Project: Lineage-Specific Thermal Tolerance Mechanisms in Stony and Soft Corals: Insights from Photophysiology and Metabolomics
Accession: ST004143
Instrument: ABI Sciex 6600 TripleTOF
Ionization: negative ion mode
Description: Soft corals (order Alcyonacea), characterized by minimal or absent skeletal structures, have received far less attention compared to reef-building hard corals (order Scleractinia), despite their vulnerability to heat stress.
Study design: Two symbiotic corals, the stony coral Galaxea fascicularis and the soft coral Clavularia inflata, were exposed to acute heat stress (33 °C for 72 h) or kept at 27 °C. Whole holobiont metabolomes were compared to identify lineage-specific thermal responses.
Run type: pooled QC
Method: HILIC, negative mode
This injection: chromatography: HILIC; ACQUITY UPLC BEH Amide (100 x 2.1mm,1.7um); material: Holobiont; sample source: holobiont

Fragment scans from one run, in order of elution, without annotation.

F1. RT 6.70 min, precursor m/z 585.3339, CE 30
#MZ;I(rel)
585.3369;1000
440.2409;37
59.0153;14

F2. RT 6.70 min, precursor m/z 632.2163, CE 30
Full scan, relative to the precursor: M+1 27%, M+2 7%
#MZ;I(rel)
220.0910;85
141.0196;91
61.9885;1000

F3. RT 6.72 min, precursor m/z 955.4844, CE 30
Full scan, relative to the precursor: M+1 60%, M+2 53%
#MZ;I(rel)
955.4888;1000
937.4834;17
893.7991;8
849.7893;12
841.4788;16
832.0522;12

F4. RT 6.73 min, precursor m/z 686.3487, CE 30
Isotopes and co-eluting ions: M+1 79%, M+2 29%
#MZ;I(rel)
642.3212;1000

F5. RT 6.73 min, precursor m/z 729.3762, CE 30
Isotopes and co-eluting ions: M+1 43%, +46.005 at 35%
#MZ;I(rel)
729.3723;1000
711.3657;258
141.0170;115

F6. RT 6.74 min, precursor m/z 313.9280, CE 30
#MZ;I(rel)
61.9880;1000

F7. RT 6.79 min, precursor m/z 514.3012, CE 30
#MZ;I(rel)
514.2995;1000
496.2777;9
472.3059;26
470.8325;17
460.8392;26
388.8721;54
369.2126;31
369.1830;38
273.1559;26
257.1762;6
257.1649;13
243.1512;19
229.1616;36
226.0788;30
179.0466;11
177.1850;11
145.0974;26
126.0229;9
61.9877;15

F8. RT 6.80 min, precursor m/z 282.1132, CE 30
#MZ;I(rel)
282.1108;1000
238.0092;131
237.9865;197
154.0246;211
145.0947;205
136.9868;522
80.9662;383

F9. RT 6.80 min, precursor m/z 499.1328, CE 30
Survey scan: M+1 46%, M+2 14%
#MZ;I(rel)
499.1300;1000
481.1504;30
439.1154;163
392.8817;21
265.1349;28
174.0196;18
141.0142;12
134.0488;8
61.9933;24
59.0138;17

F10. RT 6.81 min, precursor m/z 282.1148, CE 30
#MZ;I(rel)
136.9934;1000
79.9559;444

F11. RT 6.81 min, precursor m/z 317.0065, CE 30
#MZ;I(rel)
272.8808;97
256.8578;120
254.8802;109
216.9215;135
210.9211;68
194.9073;349
176.8963;136
160.8903;45
152.9215;44
116.9288;1000
59.0121;92

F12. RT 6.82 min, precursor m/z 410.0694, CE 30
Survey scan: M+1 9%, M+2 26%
#MZ;I(rel)
148.0054;1000
142.0519;490
